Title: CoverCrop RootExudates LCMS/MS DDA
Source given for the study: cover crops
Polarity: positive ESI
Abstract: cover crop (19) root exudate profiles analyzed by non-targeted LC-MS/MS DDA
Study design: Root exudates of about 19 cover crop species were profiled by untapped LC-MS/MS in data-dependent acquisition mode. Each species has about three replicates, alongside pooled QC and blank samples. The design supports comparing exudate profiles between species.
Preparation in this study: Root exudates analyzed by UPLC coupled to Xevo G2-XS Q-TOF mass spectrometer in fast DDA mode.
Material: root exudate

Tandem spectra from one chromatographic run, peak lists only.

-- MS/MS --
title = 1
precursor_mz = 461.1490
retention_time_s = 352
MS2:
149.0247,585;
158.0592,55;
188.1074,53;
207.0695,427;
215.0921,77;
229.0547,68;
255.0816,55;
265.1111,1000;
266.1178,56;
336.1974,50;
349.1895,54;
444.3318,55;
453.7882,63;
461.1547,286

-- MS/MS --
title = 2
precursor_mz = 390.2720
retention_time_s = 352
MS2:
147.1215,49;
149.0254,71;
173.1425,50;
219.2013,45;
236.1659,109;
237.1732,43;
251.1402,61;
257.1326,57;
290.1866,50;
290.2128,174;
308.2213,1000;
308.2429,53;
309.2354,123;
333.1720,59

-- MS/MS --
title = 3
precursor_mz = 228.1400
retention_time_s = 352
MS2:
100.9556,73;
157.0876,139;
165.0744,101;
170.1004,106;
171.0985,156;
171.1095,231;
184.1139,534;
185.1207,1000;
186.1261,129;
198.1191,62;
199.1371,836;
200.1394,79;
213.1517,298;
213.1641,264

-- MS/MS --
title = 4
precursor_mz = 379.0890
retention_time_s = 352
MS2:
112.1106,954;
149.0276,709;
160.0795,444;
181.0915,415;
193.0803,646;
207.0653,553;
251.1209,597;
252.1352,539;
273.1815,451;
301.8726,626;
318.1849,451;
361.1727,982;
361.1983,1000;
362.2115,408

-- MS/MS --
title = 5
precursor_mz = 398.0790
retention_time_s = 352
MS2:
112.1147,59;
114.0908,45;
149.0246,1000;
150.0284,61;
162.1359,49;
207.0660,640;
208.0735,45

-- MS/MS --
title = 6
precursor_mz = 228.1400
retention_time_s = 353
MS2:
171.0983,85;
171.1094,128;
184.1085,228;
184.1207,85;
185.1235,1000;
186.1290,85;
186.1405,87;
198.1238,274;
199.1339,300;
199.1438,226;
200.1455,120;
201.1482,97;
213.1465,144;
213.1581,195

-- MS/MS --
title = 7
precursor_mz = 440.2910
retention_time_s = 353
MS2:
70.0658,424;
112.0887,362;
112.1134,1000;
114.0867,157;
114.0996,155;
130.0992,191;
149.0240,236;
149.0308,275;
155.1371,236;
189.0620,98;
196.1720,162;
207.0647,514;
341.2378,98;
417.8473,107

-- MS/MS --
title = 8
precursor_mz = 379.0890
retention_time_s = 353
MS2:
79.0528,291;
107.0534,362;
114.0956,320;
149.0280,1000;
160.0752,380;
163.1122,433;
173.0534,607;
193.0805,680;
207.0699,569;
291.1858,549;
291.1978,904;
317.2113,409;
343.1899,374;
361.1994,658

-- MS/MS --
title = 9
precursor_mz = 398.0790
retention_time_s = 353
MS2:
149.0236,988;
207.0665,1000;
208.0622,47;
277.0827,47

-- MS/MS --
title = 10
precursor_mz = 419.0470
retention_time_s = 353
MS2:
83.0862,611;
114.0948,671;
149.0226,1000;
149.0356,349;
251.0913,477;
291.1267,373;
308.1350,436;
320.1965,373;
349.1632,349;
357.2062,468;
358.2877,571;
379.1807,650;
383.2518,444;
401.1984,642

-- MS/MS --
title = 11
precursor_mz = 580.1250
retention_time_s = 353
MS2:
237.0715,583;
237.0842,1000;
238.0867,220;
252.0952,302;
252.1960,215;
300.1079,210;
310.1975,466;
373.1705,256;
396.1216,231;
425.0877,282;
463.2040,292;
485.3609,241;
492.1375,246;
540.1155,256

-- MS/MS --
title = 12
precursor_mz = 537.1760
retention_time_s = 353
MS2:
120.0816,731;
145.0673,538;
207.0704,893;
216.0548,699;
267.7287,516;
280.1840,613;
294.2316,506;
309.1774,559;
310.1820,742;
340.1151,1000;
369.0929,635;
421.1145,677;
479.1631,839;
483.7472,667

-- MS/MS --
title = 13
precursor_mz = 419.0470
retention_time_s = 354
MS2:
112.1130,823;
114.0883,675;
168.0510,702;
207.0634,948;
229.0529,1000;
255.2234,607;
277.2310,648;
288.2079,634;
304.1876,567;
309.1901,567;
361.1669,810;
373.1896,580;
401.2068,688;
402.1618,580

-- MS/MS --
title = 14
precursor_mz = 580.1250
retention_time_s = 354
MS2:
144.0798,1000;
203.0338,343;
237.0754,489;
237.0914,591;
251.0841,365;
321.1268,431;
355.0804,372;
391.6776,402;
393.3304,402;
395.1629,467;
460.3665,365;
508.2645,336;
509.3368,708;
530.3539,526

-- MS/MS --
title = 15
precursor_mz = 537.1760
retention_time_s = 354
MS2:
178.0764,259;
184.0794,537;
207.0712,1000;
229.0491,309;
253.1479,284;
253.1976,253;
265.1113,395;
297.1424,284;
363.1598,253;
425.3586,352;
475.2595,259;
479.1555,420;
493.1167,265;
519.2748,497

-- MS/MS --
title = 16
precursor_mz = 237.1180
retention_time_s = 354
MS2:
81.0711,546;
91.0508,278;
91.0578,500;
93.0703,547;
105.0693,356;
119.0886,1000;
123.1245,239;
129.0697,317;
131.0881,429;
153.9853,288;
160.1003,454;
194.1054,254;
208.1072,234;
223.1386,510

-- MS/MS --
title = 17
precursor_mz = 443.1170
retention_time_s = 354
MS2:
149.0196,64;
189.0531,55;
207.0665,404;
229.0458,46;
229.0579,56;
265.1087,1000;
266.1156,111;
362.1405,94;
403.1030,52

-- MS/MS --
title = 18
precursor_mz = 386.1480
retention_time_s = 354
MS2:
149.0255,93;
155.0342,73;
207.0661,111;
213.0814,91;
242.1641,53;
244.1951,51;
260.1075,506;
261.1163,72;
286.0776,267;
286.0880,644;
287.0896,55;
304.0995,1000;
304.1167,129;
305.1028,196

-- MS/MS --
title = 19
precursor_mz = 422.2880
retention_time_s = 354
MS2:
112.1136,218;
112.1204,144;
121.1019,105;
137.0609,103;
137.0962,138;
149.0223,174;
149.0305,144;
152.1069,98;
170.1187,188;
252.2000,1000;
278.0721,112;
362.2777,112;
365.1689,94;
422.2909,144

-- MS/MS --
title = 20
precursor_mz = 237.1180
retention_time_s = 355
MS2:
69.0735,692;
81.0709,515;
91.0520,423;
95.0880,669;
109.1032,446;
121.1044,1000;
137.1377,607;
145.1105,508;
149.0222,754;
172.1299,446;
208.1155,508;
221.0774,427;
222.1246,571;
222.1358,726

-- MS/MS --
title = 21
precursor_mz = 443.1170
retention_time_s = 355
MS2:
149.0253,106;
189.0533,55;
207.0583,86;
207.0686,249;
229.0501,84;
265.1083,1000;
266.1097,66;
362.1394,45;
403.0968,54;
403.1161,43

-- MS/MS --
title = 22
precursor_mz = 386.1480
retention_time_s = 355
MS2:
149.0251,174;
155.0327,69;
207.0755,106;
213.0761,92;
223.1234,49;
260.1109,494;
261.1113,115;
284.2638,100;
286.0874,708;
287.0925,173;
304.0987,1000;
305.0928,62;
305.1056,139

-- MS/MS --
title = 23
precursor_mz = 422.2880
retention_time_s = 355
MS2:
112.0934,210;
112.1248,248;
149.0250,649;
152.1076,359;
168.1429,256;
170.1185,474;
185.0164,256;
193.0849,193;
234.1388,176;
252.1961,1000;
253.1983,310;
361.2217,217;
363.2296,218;
405.2262,237

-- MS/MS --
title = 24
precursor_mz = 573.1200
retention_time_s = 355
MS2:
239.1722,810;
243.1314,683;
265.1139,873;
360.1877,571;
366.1238,794;
375.7617,699;
396.1219,524;
414.2537,524;
424.2116,1000;
454.6536,540;
488.2401,810;
515.1544,730;
532.1357,762;
557.3491,635

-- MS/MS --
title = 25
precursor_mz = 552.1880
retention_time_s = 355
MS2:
89.0644,90;
127.0508,43;
149.0245,1000;
180.1170,61;
193.0501,589;
194.0548,65;
237.0773,346;
238.0770,45;
281.0934,169;
281.1045,574;
282.1121,142;
340.1754,44;
468.0223,47;
517.1807,52

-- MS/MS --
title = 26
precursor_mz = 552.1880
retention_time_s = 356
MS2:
89.0654,48;
93.0359,46;
149.0241,1000;
193.0515,389;
194.0489,42;
237.0768,179;
237.0897,90;
281.1028,344;
282.1045,55

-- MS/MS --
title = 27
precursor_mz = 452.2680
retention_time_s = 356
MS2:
110.0721,244;
149.0213,332;
149.0300,320;
156.0778,567;
156.1004,223;
263.1599,291;
323.1516,1000;
335.2065,207;
351.7381,291;
382.1316,229;
406.3144,391;
407.3110,357;
434.2416,310;
435.2448,241

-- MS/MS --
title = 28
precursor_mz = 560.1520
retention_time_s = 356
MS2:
199.1510,561;
203.1105,418;
228.1639,439;
235.1341,561;
290.2430,1000;
340.1898,480;
353.2026,398;
366.2513,735;
390.3206,888;
417.1722,418;
504.8199,449;
516.1401,429;
524.3513,408;
543.1987,439

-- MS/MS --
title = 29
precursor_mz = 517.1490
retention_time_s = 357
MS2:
89.0629,305;
109.1054,131;
149.0243,673;
191.1127,127;
193.0507,1000;
194.0508,105;
225.0873,114;
234.1600,194;
237.0772,270;
242.2201,105;
274.2701,188;
281.1010,443;
295.2354,241;
500.2658,112

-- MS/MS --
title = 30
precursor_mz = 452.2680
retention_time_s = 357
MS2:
114.0917,430;
117.0390,292;
129.0456,269;
135.1202,389;
156.0887,297;
193.0367,297;
238.1421,303;
323.1500,732;
341.1577,275;
393.2718,446;
395.1928,326;
406.3065,1000;
411.2102,286;
434.3192,275

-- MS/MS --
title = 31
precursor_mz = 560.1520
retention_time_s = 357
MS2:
70.0664,811;
160.0785,773;
201.1154,773;
258.2282,773;
303.7343,830;
310.2265,887;
341.1440,1000;
347.2752,773;
368.7799,868;
390.6563,905;
403.8125,759;
437.1858,924;
543.1493,981;
543.2798,905

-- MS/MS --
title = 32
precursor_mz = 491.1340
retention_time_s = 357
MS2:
149.0210,296;
149.0311,231;
193.0504,1000;
193.0586,685;
207.0615,317;
207.0720,196;
229.0511,275;
265.0996,269;
265.1115,344;
268.2238,190;
277.0630,467;
277.0743,414;
277.0879,180;
401.2516,301

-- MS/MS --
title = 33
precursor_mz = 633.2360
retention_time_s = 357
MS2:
208.0824,562;
332.7850,712;
333.1940,537;
345.0982,762;
357.1472,675;
384.2433,662;
390.1902,512;
409.1203,1000;
442.1847,575;
470.3080,812;
471.1925,562;
511.2635,525;
598.3578,962;
598.3938,488

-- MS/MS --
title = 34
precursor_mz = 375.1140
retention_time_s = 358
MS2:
149.0217,109;
155.0422,88;
160.0795,92;
179.0716,106;
181.0552,96;
197.0465,88;
235.1828,109;
248.1070,83;
256.0926,86;
269.1062,118;
271.1263,1000;
327.1152,226;
335.1795,107;
369.2111,125

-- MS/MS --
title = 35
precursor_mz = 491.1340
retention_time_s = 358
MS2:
89.0674,153;
112.1135,132;
114.0912,303;
149.0341,133;
193.0426,259;
193.0533,1000;
208.1020,175;
265.1116,127;
266.1252,143;
277.0713,178;
351.2207,130;
395.1655,150;
410.1303,128;
463.7541,123

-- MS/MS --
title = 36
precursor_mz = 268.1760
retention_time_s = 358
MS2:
67.0556,434;
100.1132,504;
111.0539,434;
113.0646,416;
135.1176,584;
137.0913,363;
147.1166,354;
156.9865,389;
167.0434,469;
186.0361,336;
187.1272,1000;
193.1012,443;
209.1148,389;
226.1529,372

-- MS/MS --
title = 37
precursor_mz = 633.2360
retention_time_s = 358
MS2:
89.0609,169;
265.1086,165;
273.1880,165;
294.1642,132;
317.0947,152;
353.2238,175;
354.1109,146;
411.1265,202;
429.7028,122;
429.7514,122;
433.6866,255;
447.2821,146;
472.2277,179;
633.2401,1000

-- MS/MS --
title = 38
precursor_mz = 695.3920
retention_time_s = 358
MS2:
367.1790,1000;
368.1821,143

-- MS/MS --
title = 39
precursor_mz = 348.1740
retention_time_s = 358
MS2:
81.0728,108;
105.0711,70;
195.0693,82;
223.0965,89;
223.1076,108;
237.0814,200;
251.0951,1000;
252.0979,115;
261.0831,79;
279.0917,88;
289.1382,89;
297.1088,64;
331.1623,563;
332.1563,104

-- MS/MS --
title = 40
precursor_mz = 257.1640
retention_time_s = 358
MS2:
91.0556,362;
93.0694,218;
105.0678,202;
117.0690,395;
117.0763,284;
128.0632,205;
129.0698,564;
131.0867,1000;
141.0751,308;
143.0873,302;
145.1024,865;
159.1136,234;
159.1217,193;
169.1006,306

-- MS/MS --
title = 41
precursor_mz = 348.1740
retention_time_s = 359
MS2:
79.0528,62;
81.0723,124;
81.0780,52;
169.0548,47;
195.0661,48;
223.0969,57;
223.1051,140;
224.1121,57;
237.0823,133;
251.0959,1000;
252.0991,75;
262.0911,136;
331.1596,566;
332.1692,63

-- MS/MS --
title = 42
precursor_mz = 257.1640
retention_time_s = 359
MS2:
91.0540,396;
93.0701,202;
105.0687,238;
115.0535,191;
117.0712,655;
119.0866,261;
129.0682,372;
129.0762,193;
131.0852,823;
143.0852,484;
145.1024,1000;
159.1159,238;
169.1010,287;
239.1820,252

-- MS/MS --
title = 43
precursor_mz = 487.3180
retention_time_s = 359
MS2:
119.0854,94;
145.1003,95;
149.0976,131;
157.1044,100;
159.1178,106;
275.1997,88;
301.2164,98;
423.3259,103;
433.3085,192;
434.3130,107;
451.3219,889;
452.3245,224;
469.3305,1000;
470.3341,280

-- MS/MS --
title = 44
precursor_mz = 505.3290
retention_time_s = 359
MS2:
131.0878,264;
145.1065,194;
171.1181,200;
275.1964,218;
339.2322,235;
357.2467,268;
375.2541,340;
433.3119,270;
451.3203,659;
469.3329,1000;
470.3452,176;
487.3409,577;
487.3583,209;
488.3486,355

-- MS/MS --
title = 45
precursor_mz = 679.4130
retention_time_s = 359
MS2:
333.1910,53;
351.2021,1000;
352.2045,235

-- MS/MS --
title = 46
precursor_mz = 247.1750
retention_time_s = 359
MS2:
79.0553,363;
81.0693,469;
91.0527,453;
93.0698,1000;
95.0862,370;
107.0864,596;
119.0837,342;
121.1013,445;
131.0872,456;
133.1008,453;
137.0987,345;
147.1159,423;
151.1112,329;
159.1172,413

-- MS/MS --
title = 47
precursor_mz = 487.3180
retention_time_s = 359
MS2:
93.0724,115;
107.0862,81;
149.0973,101;
159.1181,114;
171.1168,82;
301.2176,86;
339.2317,97;
343.2267,81;
423.3239,86;
433.3127,258;
451.3212,818;
452.3244,159;
469.3317,1000;
470.3372,273

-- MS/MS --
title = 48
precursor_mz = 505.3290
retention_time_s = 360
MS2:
107.0861,168;
119.0864,208;
121.1036,186;
159.1169,173;
275.2030,365;
339.2365,251;
357.2426,213;
375.2553,248;
433.3092,214;
451.3232,635;
469.3311,1000;
470.3339,218;
487.3424,641;
488.3470,162

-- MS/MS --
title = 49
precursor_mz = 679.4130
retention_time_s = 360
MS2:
333.1928,55;
351.2015,1000;
352.2041,244

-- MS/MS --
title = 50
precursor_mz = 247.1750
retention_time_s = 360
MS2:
79.0552,620;
81.0721,381;
91.0547,1000;
93.0699,975;
95.0869,351;
105.0751,450;
107.0876,446;
109.1023,338;
117.0703,596;
119.0851,510;
131.0853,687;
145.1022,449;
151.1147,326;
229.2006,412

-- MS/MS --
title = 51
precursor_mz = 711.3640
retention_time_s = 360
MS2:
267.0678,556;
268.0719,55;
347.1337,66;
365.1405,125;
383.1522,1000;
384.1557,225;
385.1551,65

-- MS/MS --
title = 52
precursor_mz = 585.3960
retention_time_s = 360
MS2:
133.0994,77;
197.1408,110;
211.1509,90;
215.1343,107;
273.1878,105;
275.2007,1000;
276.2034,79;
293.2211,167;
443.3093,89;
455.3072,81;
531.3859,175;
549.3932,264;
567.4082,449;
568.4163,128

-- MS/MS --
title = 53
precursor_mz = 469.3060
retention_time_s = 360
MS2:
119.0851,207;
155.0888,212;
171.1214,231;
185.1347,467;
197.1375,299;
223.1582,246;
224.1523,260;
313.2209,246;
327.2372,436;
423.3310,213;
433.3086,667;
433.3241,375;
434.3147,372;
451.3235,1000

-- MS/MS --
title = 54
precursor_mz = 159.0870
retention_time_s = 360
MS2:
91.0558,889;
105.0701,183;
115.0534,1000;
116.0606,235;
116.0684,109;
117.0674,282;
117.0735,342;
119.0882,128;
128.0672,125;
129.0703,952;
130.0742,274;
131.0796,150;
131.0874,785;
144.1017,110

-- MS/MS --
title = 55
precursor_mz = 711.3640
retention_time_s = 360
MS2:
267.0679,573;
268.0699,58;
347.1286,54;
365.1413,94;
383.1517,1000;
384.1563,229;
385.1515,55

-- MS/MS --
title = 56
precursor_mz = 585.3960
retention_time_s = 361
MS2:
93.0743,94;
99.0839,91;
133.1024,107;
145.1113,97;
215.1224,97;
215.1342,296;
259.1569,96;
273.1912,114;
275.2022,1000;
275.2175,193;
276.2100,112;
532.3932,90;
567.4254,150;
568.3933,135

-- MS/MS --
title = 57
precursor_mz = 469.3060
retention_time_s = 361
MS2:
114.0917,346;
121.1037,335;
149.0351,388;
169.1021,447;
255.0829,370;
281.1008,816;
299.1132,610;
325.2213,364;
353.2050,346;
434.3109,576;
451.2479,346;
451.3232,1000;
452.3184,346;
469.3011,360

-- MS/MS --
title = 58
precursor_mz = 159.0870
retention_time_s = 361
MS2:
79.0585,123;
91.0545,702;
103.0595,148;
105.0669,177;
105.0745,177;
115.0562,992;
116.0594,200;
117.0571,190;
117.0707,502;
118.0753,94;
128.0553,78;
128.0649,158;
129.0731,1000;
131.0851,783

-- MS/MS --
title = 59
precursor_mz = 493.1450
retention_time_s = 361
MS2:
149.0234,366;
149.0347,90;
171.0672,103;
193.0456,116;
207.0604,64;
207.0685,116;
207.0799,88;
229.0573,60;
229.0734,213;
265.1083,1000;
266.1086,150;
269.0933,232;
269.1074,338;
435.1313,62

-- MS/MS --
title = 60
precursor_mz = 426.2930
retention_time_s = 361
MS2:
142.1238,424;
222.1809,42;
240.1972,1000;
241.2001,80;
254.2147,152;
265.1790,43;
385.1755,42

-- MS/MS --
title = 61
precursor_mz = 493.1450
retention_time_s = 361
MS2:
149.0223,208;
171.0658,84;
189.0633,121;
193.0515,76;
207.0603,106;
207.0693,149;
229.0554,61;
229.0717,202;
265.1069,1000;
266.1161,73;
269.1010,533;
287.1009,75

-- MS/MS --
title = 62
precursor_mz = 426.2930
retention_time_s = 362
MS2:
114.0919,71;
142.1229,480;
143.1200,44;
229.0519,46;
240.1968,1000;
241.2038,108;
254.2094,79;
281.0945,42;
379.0842,45

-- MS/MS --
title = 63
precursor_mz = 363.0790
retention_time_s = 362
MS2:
149.0233,1000;
189.0549,63;
207.0657,229;
282.1373,81

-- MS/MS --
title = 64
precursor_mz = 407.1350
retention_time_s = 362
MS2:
114.0924,369;
148.1230,141;
149.0249,261;
153.0979,173;
155.1366,237;
229.0668,842;
229.0789,508;
245.1422,192;
251.1004,178;
263.0590,210;
330.1422,143;
331.1583,188;
367.1814,1000;
367.2052,333

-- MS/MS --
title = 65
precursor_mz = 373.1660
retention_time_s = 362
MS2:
114.0932,445;
135.0876,397;
148.1214,588;
150.0328,346;
151.1270,588;
175.1240,471;
205.0964,809;
207.0714,345;
315.1866,456;
333.1791,979;
333.2789,566;
341.1752,368;
342.1714,772;
373.1645,1000

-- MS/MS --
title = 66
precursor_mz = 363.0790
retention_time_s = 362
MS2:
121.0321,64;
149.0238,1000;
189.0562,122;
207.0669,260;
282.1383,131

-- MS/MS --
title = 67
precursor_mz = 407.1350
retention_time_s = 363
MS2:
114.0960,483;
115.0987,222;
149.0244,214;
189.0559,312;
193.0563,222;
207.0630,245;
223.0988,233;
229.0708,1000;
251.0941,211;
251.1036,289;
331.1706,209;
367.1723,434;
367.1868,789;
367.2115,274

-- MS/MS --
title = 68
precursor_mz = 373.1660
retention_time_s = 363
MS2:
96.0845,362;
114.0920,1000;
141.1154,369;
157.0498,369;
183.0905,461;
185.0972,431;
189.0952,333;
211.1648,588;
247.0995,319;
285.1522,326;
315.1768,340;
331.1633,383;
333.1723,319;
341.1724,411

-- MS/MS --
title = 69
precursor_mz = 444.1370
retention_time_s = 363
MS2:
111.0452,171;
149.0240,200;
172.1215,218;
207.0660,181;
208.1678,188;
209.1782,182;
210.1528,482;
247.0620,182;
273.0743,1000;
284.1393,350;
287.0019,206;
345.0547,985;
345.0676,314;
387.1833,144

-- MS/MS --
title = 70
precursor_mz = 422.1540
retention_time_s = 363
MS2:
112.1119,106;
121.0235,78;
139.0457,72;
149.0252,1000;
150.0278,74;
157.0521,86;
170.1177,278;
170.1268,95;
207.0653,728;
208.0721,207;
228.1570,103;
229.1663,81;
247.1229,72;
404.2714,96

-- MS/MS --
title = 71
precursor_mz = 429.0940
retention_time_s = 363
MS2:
121.0348,93;
149.0227,1000;
149.0312,255;
189.0586,102;
193.0612,79;
205.0452,168;
205.0547,340;
206.0494,46;
207.0668,343;
297.0430,324;
355.0761,63;
371.0786,58;
386.2521,50;
411.7627,47

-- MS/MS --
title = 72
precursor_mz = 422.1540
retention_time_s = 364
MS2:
95.0886,139;
112.1085,111;
112.1139,422;
116.0329,195;
121.1062,180;
137.1073,144;
149.0238,1000;
170.1169,252;
170.1258,120;
198.1170,121;
207.0624,603;
207.0750,165;
233.1271,144;
340.2096,275

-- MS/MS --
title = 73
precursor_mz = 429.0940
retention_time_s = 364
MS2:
100.1132,66;
149.0237,1000;
150.0275,124;
150.0345,62;
189.0585,105;
193.0500,152;
205.0496,360;
206.0489,82;
207.0666,83;
263.0998,103;
297.0426,276;
347.2350,65;
355.0792,244;
367.1941,70

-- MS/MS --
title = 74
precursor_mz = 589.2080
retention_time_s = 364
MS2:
391.1737,1000;
392.1809,118

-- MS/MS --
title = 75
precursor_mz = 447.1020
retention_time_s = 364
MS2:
114.0952,96;
149.0207,57;
156.1155,49;
183.1886,51;
193.0500,271;
207.0619,94;
210.1521,47;
251.0900,1000;
252.0973,65;
265.1059,65;
407.1675,59;
428.3808,40;
429.3149,44;
429.7296,73

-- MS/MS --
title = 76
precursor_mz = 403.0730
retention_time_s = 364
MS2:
93.0742,212;
100.1113,199;
105.0735,303;
114.0972,200;
142.0861,216;
149.0259,1000;
155.0772,249;
193.0571,203;
207.0656,601;
232.1035,261;
240.1947,253;
330.0926,257;
331.2034,386;
363.1802,422

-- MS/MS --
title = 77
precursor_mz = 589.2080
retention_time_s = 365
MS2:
247.1322,48;
391.1743,1000;
392.1773,106

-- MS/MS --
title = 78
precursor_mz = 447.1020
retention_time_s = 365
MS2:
114.0908,81;
136.0642,42;
193.0454,107;
193.0540,107;
194.0549,42;
198.1562,85;
207.0729,60;
251.0925,1000;
252.0923,132

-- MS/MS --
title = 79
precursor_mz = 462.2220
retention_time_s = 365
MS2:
109.0335,63;
149.0263,106;
149.0330,77;
152.0365,64;
207.0686,86;
221.1435,92;
270.1323,79;
275.2097,91;
315.2010,228;
333.2039,1000;
334.2056,231;
381.2320,83;
444.2392,199;
445.2303,66

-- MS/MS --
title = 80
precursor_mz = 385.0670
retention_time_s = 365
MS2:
114.0901,279;
149.0260,731;
184.1703,471;
185.1666,292;
193.0501,1000;
253.0589,244;
260.1052,871;
286.0871,636;
297.0369,366;
304.0950,782;
304.1398,558;
339.1593,270;
341.0618,897;
345.2210,335

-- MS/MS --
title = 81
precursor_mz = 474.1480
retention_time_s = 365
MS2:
161.0986,624;
179.1129,495;
246.1501,594;
265.1126,683;
289.0515,683;
333.1923,584;
336.2143,584;
343.3004,564;
345.1314,673;
347.2074,525;
358.0902,1000;
382.2904,525;
415.2650,505;
457.2477,663

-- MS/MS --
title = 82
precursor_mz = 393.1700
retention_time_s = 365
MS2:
121.1079,162;
137.1028,182;
145.1114,182;
163.0203,203;
164.1159,165;
210.1533,330;
247.1295,179;
262.1068,1000;
262.1154,487;
263.1104,210;
335.1860,481;
352.2041,232;
375.2230,176;
393.1754,859

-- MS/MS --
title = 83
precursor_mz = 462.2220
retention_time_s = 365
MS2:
152.0608,69;
196.1473,73;
207.0623,107;
208.0689,70;
223.1334,82;
226.1045,71;
265.1033,101;
315.2041,140;
316.2084,75;
333.2064,1000;
334.2097,210;
335.1976,69;
444.2287,114;
444.2469,134

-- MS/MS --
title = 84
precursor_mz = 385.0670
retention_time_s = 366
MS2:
149.0228,351;
149.0301,131;
185.1745,139;
193.0549,304;
229.1700,149;
259.0948,134;
260.1050,277;
260.1153,354;
268.0676,128;
286.0865,304;
304.0977,1000;
304.1418,184;
312.2613,134;
341.0721,584

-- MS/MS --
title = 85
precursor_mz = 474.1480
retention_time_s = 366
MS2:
114.0949,1000;
187.1503,411;
213.1776,631;
228.1666,432;
265.1031,836;
305.0997,439;
305.1417,326;
326.0547,333;
350.0054,446;
353.0909,503;
364.2220,390;
373.0704,531;
416.1401,354;
418.3573,333

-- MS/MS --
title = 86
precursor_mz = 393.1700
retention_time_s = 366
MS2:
97.0698,508;
114.0975,230;
126.1247,239;
196.1711,274;
207.0980,477;
249.1096,239;
249.2415,252;
262.1104,1000;
283.0896,252;
302.0848,256;
303.2106,309;
311.1542,489;
335.1515,256;
335.1808,628

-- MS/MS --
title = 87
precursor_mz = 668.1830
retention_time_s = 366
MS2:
143.0780,597;
264.1030,500;
322.2711,902;
379.0697,555;
468.7678,500;
487.1279,847;
511.2574,569;
513.1399,500;
529.9038,639;
582.7990,639;
585.7112,902;
605.1759,888;
623.9884,1000;
658.9863,597

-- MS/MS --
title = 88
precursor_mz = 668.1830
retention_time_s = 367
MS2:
98.0974,358;
150.0580,368;
239.1460,472;
245.1962,396;
279.2119,500;
326.2549,774;
489.3453,745;
523.4076,1000;
531.3398,377;
535.2154,368;
538.4050,670;
624.3365,509;
639.7880,462;
641.2269,406

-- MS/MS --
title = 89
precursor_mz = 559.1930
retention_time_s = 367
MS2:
133.0910,330;
179.0673,267;
207.0726,364;
223.1297,267;
235.0233,267;
311.2675,233;
387.1597,261;
391.1742,1000;
437.0690,250;
444.8350,562;
469.2944,278;
515.1520,321;
530.7971,409;
553.4666,278

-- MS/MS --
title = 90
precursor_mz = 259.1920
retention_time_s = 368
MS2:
105.0711,590;
119.0193,446;
119.0474,398;
126.9949,422;
135.1127,506;
161.1280,603;
170.1212,590;
173.1241,1000;
173.9344,434;
178.0700,663;
178.1639,554;
187.1358,651;
190.1304,398;
244.2111,712

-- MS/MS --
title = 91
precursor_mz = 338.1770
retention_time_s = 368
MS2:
121.1007,255;
136.9935,287;
145.1087,497;
147.1152,341;
149.0980,239;
201.1566,296;
207.0605,282;
208.1065,431;
261.1211,341;
279.1092,378;
280.2062,271;
292.2110,1000;
293.2116,330;
320.1627,234
